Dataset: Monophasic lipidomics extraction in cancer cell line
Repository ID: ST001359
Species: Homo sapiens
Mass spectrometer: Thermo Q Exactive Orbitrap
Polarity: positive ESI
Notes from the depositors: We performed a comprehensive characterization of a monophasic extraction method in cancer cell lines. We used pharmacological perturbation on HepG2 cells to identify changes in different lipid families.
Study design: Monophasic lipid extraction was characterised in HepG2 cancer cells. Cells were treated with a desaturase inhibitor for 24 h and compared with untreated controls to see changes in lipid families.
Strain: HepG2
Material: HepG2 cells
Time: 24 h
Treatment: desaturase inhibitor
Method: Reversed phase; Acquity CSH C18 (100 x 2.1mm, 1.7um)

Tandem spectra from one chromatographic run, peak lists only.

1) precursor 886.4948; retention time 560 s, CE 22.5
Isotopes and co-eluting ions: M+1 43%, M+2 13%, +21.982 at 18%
349.948:2 390.838:2 399.354:2 402.408:2 749.517:2 788.518:100

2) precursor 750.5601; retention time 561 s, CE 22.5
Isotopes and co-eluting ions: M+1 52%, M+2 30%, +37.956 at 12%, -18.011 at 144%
88.112:100 184.074:8

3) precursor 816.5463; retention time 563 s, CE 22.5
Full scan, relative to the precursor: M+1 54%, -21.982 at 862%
58.909:3 88.112:8 120.966:9 164.008:50 170.918:4 184.073:7 186.079:5 299.260:4 309.726:4 341.304:15 631.567:58 653.552:6 675.532:100 773.514:30 816.547:42

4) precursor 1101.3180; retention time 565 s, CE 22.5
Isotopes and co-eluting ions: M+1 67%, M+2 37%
94.001:75 239.050:77 392.484:83 640.949:100 770.052:94 919.791:90 957.221:88

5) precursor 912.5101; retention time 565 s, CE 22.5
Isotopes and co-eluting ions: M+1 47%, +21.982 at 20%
170.906:2 354.028:2 626.238:2 651.468:2 814.533:100

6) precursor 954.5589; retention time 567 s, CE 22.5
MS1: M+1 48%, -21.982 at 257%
134.023:6 146.982:11 288.851:7 334.667:6 523.113:6 651.534:52 775.531:54 834.599:100

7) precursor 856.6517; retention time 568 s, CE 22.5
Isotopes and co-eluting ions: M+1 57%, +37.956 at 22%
91.046:3 116.143:3 129.081:3 184.073:100 201.101:3 285.982:3 352.004:3 812.612:17

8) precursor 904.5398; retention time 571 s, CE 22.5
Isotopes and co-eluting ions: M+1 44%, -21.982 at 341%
86.096:9 87.015:4 87.992:5 139.053:4 146.981:28 169.918:4 184.074:23 215.138:4 226.887:5 579.530:7 601.519:30 625.285:4 630.973:4 725.508:46 777.186:5 784.583:100

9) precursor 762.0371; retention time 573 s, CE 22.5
184.073:100

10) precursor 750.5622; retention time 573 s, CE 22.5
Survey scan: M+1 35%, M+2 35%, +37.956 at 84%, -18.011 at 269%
88.112:100 118.139:3 130.107:4 136.099:3 141.958:3 147.013:3 184.073:5 192.951:4 342.934:3 365.303:3

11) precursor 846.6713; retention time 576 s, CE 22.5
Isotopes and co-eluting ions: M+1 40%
69.019:3 126.134:3 184.073:100 218.223:3 245.762:3 260.208:3 279.716:3 280.753:3 559.998:4 788.618:23

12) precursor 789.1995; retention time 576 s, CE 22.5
184.073:100 185.077:5

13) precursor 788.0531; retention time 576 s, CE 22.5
184.073:100

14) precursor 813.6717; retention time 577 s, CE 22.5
184.073:100 185.077:6

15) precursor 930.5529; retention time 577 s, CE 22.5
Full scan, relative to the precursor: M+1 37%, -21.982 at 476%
86.096:4 88.010:4 139.073:4 146.982:22 184.075:5 193.061:4 267.101:4 290.015:4 504.290:4 627.533:31 751.526:42 810.599:100

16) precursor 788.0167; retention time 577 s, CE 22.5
184.073:100

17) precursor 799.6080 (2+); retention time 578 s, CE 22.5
146.981:11 184.073:100 185.077:2 236.238:2 601.576:4 605.555:5 619.588:2 627.532:22 628.542:4 751.525:29 752.530:5 781.646:2 788.616:30 789.624:6 810.599:54 810.746:2 811.604:10

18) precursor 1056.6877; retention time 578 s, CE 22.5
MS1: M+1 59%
112.882:6 166.042:5 252.268:6 264.268:70 444.158:6 604.607:13 610.342:7 616.603:100 622.888:6 632.143:6 634.614:66 765.286:7 921.027:7 958.704:14

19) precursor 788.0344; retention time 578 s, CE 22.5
184.073:100

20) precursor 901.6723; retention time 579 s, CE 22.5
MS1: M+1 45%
90.102:3 177.944:3 184.073:100 461.898:3 656.623:3 670.827:3 687.238:3 688.923:3 788.618:18

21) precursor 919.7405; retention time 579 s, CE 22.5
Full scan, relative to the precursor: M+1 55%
73.065:2 184.073:100 659.600:47 737.052:4 747.338:3 788.614:27 788.738:4

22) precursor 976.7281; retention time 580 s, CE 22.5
250.253:17 264.269:87 288.890:16 604.598:26 616.601:90 634.610:100

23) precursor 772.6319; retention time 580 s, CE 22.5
57.070:3 67.054:2 71.086:3 81.070:3 85.101:2 93.070:3 95.085:4 109.101:3 121.101:3 184.073:3 205.195:3 206.199:3 264.268:13 271.241:2 341.305:19 342.308:26 343.311:14 574.555:7 592.567:4 629.550:9 630.554:19 631.557:100

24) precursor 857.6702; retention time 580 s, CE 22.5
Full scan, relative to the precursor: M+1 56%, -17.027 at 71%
62.053:3 62.086:4 69.950:3 88.112:39 145.938:4 341.305:27 617.157:4 629.551:100

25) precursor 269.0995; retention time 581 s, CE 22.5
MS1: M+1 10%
135.916:2 149.023:2 177.912:2 195.186:2 241.068:2 251.878:2 269.099:100

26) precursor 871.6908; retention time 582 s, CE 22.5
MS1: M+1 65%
66.919:3 81.007:4 102.128:100 135.963:4 341.304:16 409.192:4 418.408:4 629.549:71

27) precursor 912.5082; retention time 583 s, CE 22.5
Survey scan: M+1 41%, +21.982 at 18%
814.382:3 814.532:100

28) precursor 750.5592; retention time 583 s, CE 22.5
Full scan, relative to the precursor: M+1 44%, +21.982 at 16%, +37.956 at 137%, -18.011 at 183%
88.112:100 151.147:2 184.074:3 259.151:2

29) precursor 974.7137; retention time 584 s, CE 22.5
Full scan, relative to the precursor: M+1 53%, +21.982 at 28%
182.099:9 224.741:8 250.255:56 264.268:68 414.833:8 445.314:11 602.583:39 614.588:97 616.597:12 632.598:100

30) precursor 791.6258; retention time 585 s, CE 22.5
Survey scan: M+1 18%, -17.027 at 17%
164.009:3 184.073:100 185.077:27 186.078:19 651.525:5 749.504:3 791.629:9
